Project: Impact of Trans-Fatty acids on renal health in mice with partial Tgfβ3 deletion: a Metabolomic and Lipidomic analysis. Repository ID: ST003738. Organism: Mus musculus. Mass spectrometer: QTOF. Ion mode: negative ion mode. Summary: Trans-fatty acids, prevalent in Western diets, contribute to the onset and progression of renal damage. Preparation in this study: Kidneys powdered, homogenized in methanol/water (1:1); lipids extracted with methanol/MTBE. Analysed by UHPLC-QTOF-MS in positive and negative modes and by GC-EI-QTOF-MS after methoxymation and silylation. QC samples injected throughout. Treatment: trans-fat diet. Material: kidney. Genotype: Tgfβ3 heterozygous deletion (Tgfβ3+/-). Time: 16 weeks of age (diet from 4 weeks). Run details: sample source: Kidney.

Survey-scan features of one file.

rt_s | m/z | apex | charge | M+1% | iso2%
1365 | 392.976 | 5.6e3 | - | - | -
1365 | 118.993 | 4.2e3 | - | - | -
1366 | 330.980 | 8.8e4 | 1 | 8 | -
1366 | 494.969 | 8.2e3 | - | - | -
1366 | 531.970 | 6.6e3 | - | - | -
1366 | 281.986 | 5.7e3 | - | - | -
1366 | 442.973 | 4.8e3 | - | - | -
1367 | 430.974 | 7.8e4 | 1 | 9 | -
1367 | 480.970 | 6.6e4 | 1 | 10 | -
1367 | 580.964 | 4.5e4 | - | - | -
1367 | 694.956 | 3.2e4 | - | - | -
1367 | 542.967 | 3.1e3 | - | - | -
1369 | 280.983 | 8.7e4 | - | - | -
1369 | 380.977 | 8.2e4 | - | - | -
1369 | 530.967 | 5.6e4 | - | - | -
1369 | 594.963 | 2.0e4 | 1 | 14 | -
1369 | 544.966 | 1.5e4 | - | - | -
1369 | 492.970 | 3.6e3 | - | - | -
1369 | 394.976 | 3.2e3 | - | - | -
1370 | 644.959 | 2.6e4 | 1 | 15 | -
1370 | 631.963 | 4.7e3 | - | - | -
1371 | 695.959 | 4.9e3 | - | - | -
1371 | 600.969 | 3.6e3 | - | - | -
1372 | 745.955 | 5.2e3 | - | - | -
1374 | 630.960 | 3.4e4 | - | - | -
1374 | 444.972 | 4.2e3 | - | - | -
1377 | 581.967 | 6.0e3 | - | - | -
1377 | 650.966 | 3.8e3 | - | - | -
1377 | 278.987 | 3.8e3 | - | - | -
1380 | 680.957 | 2.6e4 | - | - | -
1383 | 156.997 | 8.7e3 | - | - | -
1383 | 228.990 | 4.0e3 | - | - | -
1383 | 172.991 | 3.3e3 | - | - | -
1384 | 681.960 | 4.5e3 | - | - | -
1385 | 700.962 | 3.2e3 | - | - | -
1388 | 744.953 | 3.3e4 | - | - | -
1388 | 101.950 | 7.6e3 | - | - | -
1390 | 328.983 | 3.4e3 | - | - | -
1400 | 307.856 | 3.2e3 | - | - | -
1404 | 795.952 | 5.0e3 | - | - | -
1407 | 794.949 | 3.0e4 | - | - | -
1408 | 731.956 | 3.2e3 | - | - | -
1433 | 101.950 | 7.8e3 | - | - | -
1440 | 160.985 | 3.1e3 | - | - | -
1494 | 160.989 | 3.1e3 | - | - | -
1534 | 180.973 | 5.2e3 | - | - | -
1535 | 101.942 | 1.5e4 | - | - | -
1554 | 180.974 | 5.2e3 | - | - | -
1562 | 788.943 | 3.4e3 | - | - | -
1564 | 91.913 | 6.3e3 | - | - | -
1583 | 378.918 | 4.4e3 | - | - | -
1583 | 160.989 | 3.3e3 | - | - | -
1605 | 92.921 | 3.5e3 | - | - | -
1608 | 135.904 | 3.1e3 | - | - | -
1612 | 204.982 | 3.1e3 | - | - | -
1613 | 310.931 | 4.5e3 | - | - | -
1616 | 125.873 | 9.0e3 | - | - | -
1620 | 127.870 | 6.5e3 | - | - | -
1643 | 235.927 | 9.7e3 | - | - | -
1647 | 838.939 | 3.8e3 | - | - | -
1648 | 160.989 | 3.7e3 | - | - | -
1650 | 226.966 | 3.6e3 | 1 | 22 | -
1665 | 738.946 | 3.4e3 | - | - | -
1677 | 160.986 | 3.2e3 | - | - | -
1683 | 160.989 | 3.3e3 | - | - | -
1724 | 136.910 | 3.1e3 | - | - | -
1729 | 304.913 | 6.8e3 | - | - | -
1754 | 191.948 | 3.1e3 | - | - | -
1762 | 132.960 | 4.3e3 | - | - | -
1790 | 288.936 | 4.3e3 | - | - | -
1821 | 373.953 | 4.0e3 | - | - | -
1821 | 352.855 | 3.6e3 | - | - | -
1830 | 164.928 | 3.6e3 | - | - | -
1850 | 160.989 | 3.1e3 | - | - | -
1860 | 249.978 | 4.2e3 | - | - | -
1861 | 180.974 | 7.2e3 | - | - | -
1864 | 383.982 | 7.0e3 | - | - | -
1875 | 134.865 | 4.8e3 | - | - | -
1881 | 126.881 | 3.5e3 | - | - | -
1885 | 221.947 | 1.0e4 | - | - | -
1889 | 888.936 | 3.7e3 | - | - | -
1897 | 136.984 | 4.1e3 | - | - | -
1901 | 110.982 | 3.2e3 | - | - | -
1902 | 160.987 | 3.1e3 | - | - | -
1930 | 248.961 | 9.4e3 | - | - | -
1930 | 316.948 | 8.1e3 | - | - | -
1931 | 112.986 | 2.4e4 | - | - | -
1931 | 119.036 | 7.5e3 | - | - | -
1933 | 588.897 | 4.3e3 | 1 | 16 | -
1937 | 452.922 | 4.6e3 | - | - | -
1938 | 968.004 | 3.5e3 | - | - | -
1939 | 384.935 | 5.3e3 | - | - | -
1939 | 520.909 | 4.2e3 | - | - | -
1941 | 966.001 | 9.9e4 | 1 | 19 | -
1942 | 162.893 | 5.6e3 | - | - | -
1944 | 805.984 | 4.3e3 | - | - | -
1948 | 326.903 | 4.0e3 | - | - | -
1951 | 393.894 | 3.6e3 | - | - | -
1958 | 145.933 | 1.5e4 | - | - | -
1958 | 189.932 | 1.2e4 | - | - | -
